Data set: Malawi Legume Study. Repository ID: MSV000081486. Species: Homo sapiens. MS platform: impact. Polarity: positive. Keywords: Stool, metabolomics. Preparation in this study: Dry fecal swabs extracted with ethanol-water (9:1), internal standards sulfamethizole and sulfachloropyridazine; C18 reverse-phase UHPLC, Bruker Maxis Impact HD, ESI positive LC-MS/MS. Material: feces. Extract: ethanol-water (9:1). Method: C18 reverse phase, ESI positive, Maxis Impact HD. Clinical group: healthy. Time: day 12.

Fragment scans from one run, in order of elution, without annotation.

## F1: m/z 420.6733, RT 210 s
-----
420.6790/100.00
396.0000/11.38
295.1350/16.89
294.1350/17.59
264.1176/12.76
246.0709/12.07
166.0830/12.41
131.0683/15.86
130.0631/17.59
98.9785/12.76
-----

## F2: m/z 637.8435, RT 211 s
-----
634.3079/11.07
584.3119/13.66
583.3108/39.94
545.3110/12.95
398.2328/11.43
355.1585/13.90
341.2171/11.31
230.1560/13.07
229.1538/100.00
185.1653/9.31
-----

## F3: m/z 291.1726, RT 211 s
-----
279.1377/8.84
273.1616/11.36
261.1911/9.34
197.9980/9.09
167.0895/12.62
166.0861/100.00
158.0210/9.09
97.1025/8.33
93.0313/7.57
84.0821/7.57
-----

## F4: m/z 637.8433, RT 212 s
-----
584.3185/13.93
583.3071/22.57
545.3071/22.40
358.1979/13.23
355.1631/17.10
333.1595/16.22
230.1581/14.64
229.1543/100.00
213.1581/20.46
120.0816/18.35
-----

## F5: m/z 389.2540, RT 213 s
-----
389.2515/100.00
357.2796/9.84
303.1757/13.23
280.8922/10.46
262.1050/10.46
247.9211/9.84
243.9252/14.15
225.0684/9.84
156.0808/9.84
112.1124/10.77
-----

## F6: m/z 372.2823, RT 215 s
-----
358.1594/42.85
348.9978/46.66
206.0994/34.28
189.1616/38.09
185.1631/100.00
180.1088/37.13
160.1351/45.70
143.0871/40.94
131.0516/37.13
86.0975/80.96
-----

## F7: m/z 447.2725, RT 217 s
-----
447.2742/100.00
430.3307/10.46
396.0442/9.84
395.9875/9.84
288.1282/9.54
246.9639/10.46
242.1470/13.84
233.1575/10.16
150.0920/13.54
86.0978/16.00
-----

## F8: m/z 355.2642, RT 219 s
-----
355.2646/100.00
301.9421/7.20
257.0698/7.37
227.1770/9.78
215.1804/6.86
195.1377/9.27
145.1029/13.21
117.0713/9.95
105.0717/10.63
95.0857/7.03
-----

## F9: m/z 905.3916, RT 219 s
-----
905.3914/100.00
856.5433/15.21
855.5215/8.72
558.2266/8.32
533.2535/7.91
425.2546/7.71
338.1020/8.92
299.1338/8.72
232.0590/7.71
226.0954/9.12
-----

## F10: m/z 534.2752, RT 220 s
-----
512.2567/25.05
511.2621/100.00
483.2618/32.79
466.2494/15.78
465.2493/31.57
447.2419/36.72
430.2333/9.71
429.2280/29.30
411.2232/38.84
393.2141/9.71
-----

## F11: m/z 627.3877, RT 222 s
-----
627.3911/21.30
625.0269/22.39
624.0372/100.00
623.0336/12.39
560.0210/10.00
482.9047/9.78
328.2340/10.87
318.1620/9.35
273.1781/13.26
229.1533/28.47
-----

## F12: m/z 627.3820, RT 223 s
-----
627.3865/21.74
625.0338/22.25
624.0303/100.00
623.0304/19.18
542.0099/11.51
538.7748/14.06
272.1767/14.83
247.9315/12.27
229.1562/35.03
227.1525/15.60
-----

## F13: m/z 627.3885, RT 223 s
-----
627.3881/11.05
625.0435/20.94
624.0365/100.00
623.9775/8.33
577.2349/8.33
430.7487/8.72
349.9526/8.33
300.1728/11.82
272.1712/7.56
229.1555/21.51
-----

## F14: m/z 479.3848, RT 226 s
-----
479.3811/100.00
460.2881/14.59
426.2921/12.20
396.7484/12.50
355.1529/11.90
323.1782/14.59
300.1629/12.50
291.1638/15.17
182.0798/12.79
86.0972/13.39
-----

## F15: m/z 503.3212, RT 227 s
-----
501.3050/12.74
411.4915/9.75
344.1942/9.75
258.1862/28.76
257.1857/100.00
257.1499/16.25
247.1502/12.74
160.1333/9.25
158.1410/9.25
120.0799/30.00
-----

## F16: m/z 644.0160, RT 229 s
-----
644.0156/100.00
641.1877/13.77
640.9904/8.93
634.2980/9.19
602.0118/13.27
302.1669/8.67
295.1822/10.21
272.1196/9.19
159.0917/10.97
140.0730/9.95
-----

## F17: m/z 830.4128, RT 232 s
-----
830.4205/100.00
740.7684/13.13
720.7167/12.46
719.5783/12.79
682.4769/14.48
668.8938/13.46
652.1520/16.83
588.3474/14.48
557.3126/38.38
483.6652/13.46
-----

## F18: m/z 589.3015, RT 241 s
-----
589.3067/51.66
587.2893/17.81
467.2335/14.75
466.2300/22.05
465.2256/39.28
464.2151/25.39
406.2183/14.45
346.1924/35.77
343.1638/100.00
333.1861/15.92
-----

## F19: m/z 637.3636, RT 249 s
-----
637.3578/37.38
355.2640/23.94
348.1999/25.90
347.2010/84.57
346.1793/19.35
344.1701/22.62
222.1132/100.00
206.1166/29.17
162.0911/20.00
140.0741/23.94
-----

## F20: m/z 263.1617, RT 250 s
-----
236.1271/15.15
233.1286/100.00
224.1243/63.72
215.1202/39.70
193.0439/12.79
179.0783/15.41
169.0696/21.94
150.0656/11.75
147.1187/12.54
79.0550/13.05
-----

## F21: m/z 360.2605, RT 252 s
-----
358.2812/11.41
342.2509/27.32
341.2461/100.00
326.1720/11.11
323.2345/13.51
231.1543/12.31
213.1685/16.82
157.0982/10.51
147.1193/12.31
109.1001/11.71
-----

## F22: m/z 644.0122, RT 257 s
-----
644.0126/100.00
640.4709/13.37
633.1086/10.69
631.1784/13.10
622.0378/12.56
616.2321/11.50
552.9140/11.77
497.1141/10.69
416.8655/10.16
221.0324/9.63
-----

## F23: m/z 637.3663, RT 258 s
-----
634.3619/23.57
602.0349/15.49
348.2025/27.61
347.1963/70.36
289.1070/15.49
232.1317/22.56
223.1156/21.89
222.1112/100.00
180.1003/30.30
166.0858/17.18
-----

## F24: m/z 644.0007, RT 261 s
-----
644.0099/100.00
622.0290/7.95
619.0217/7.48
566.2639/7.95
409.1148/9.34
408.1252/9.58
397.2235/11.45
351.1117/7.71
229.0914/9.34
145.0211/9.81
-----

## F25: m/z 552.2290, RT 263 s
-----
530.2178/43.48
529.2166/100.00
512.2170/16.06
511.2021/70.90
493.1720/17.72
432.2549/22.99
431.2506/28.54
413.2415/49.32
395.2051/25.76
133.1031/17.72
-----

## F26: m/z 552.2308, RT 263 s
-----
531.2149/20.00
530.2164/36.06
529.2093/100.00
511.2012/46.48
493.2017/37.18
431.2454/35.21
414.2377/17.47
413.2339/80.27
395.2245/37.74
349.0640/26.76
-----

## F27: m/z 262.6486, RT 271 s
-----
251.1387/13.67
242.1342/100.00
233.1288/58.35
224.1241/62.21
215.1178/22.12
190.0931/7.07
187.1868/5.38
171.0634/5.38
165.0183/5.38
137.0263/5.53
-----

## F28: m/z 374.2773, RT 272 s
-----
374.2762/10.55
356.2664/27.93
355.2630/100.00
337.2521/6.04
254.2030/5.78
245.1535/7.49
239.1792/10.01
213.1628/6.07
159.1166/6.09
145.1002/6.10
-----

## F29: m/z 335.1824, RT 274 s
-----
335.1850/100.00
333.2184/9.66
329.2649/8.28
316.0309/7.35
290.1669/7.35
260.1345/10.80
215.1204/7.59
150.0590/8.97
127.0623/6.67
105.0534/6.90
-----

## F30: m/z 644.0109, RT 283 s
-----
644.0120/100.00
599.4911/10.11
582.0042/12.65
567.2545/9.83
551.1947/8.99
546.1378/9.55
533.1996/12.08
356.2458/8.99
262.0025/8.99
236.9028/10.39
-----
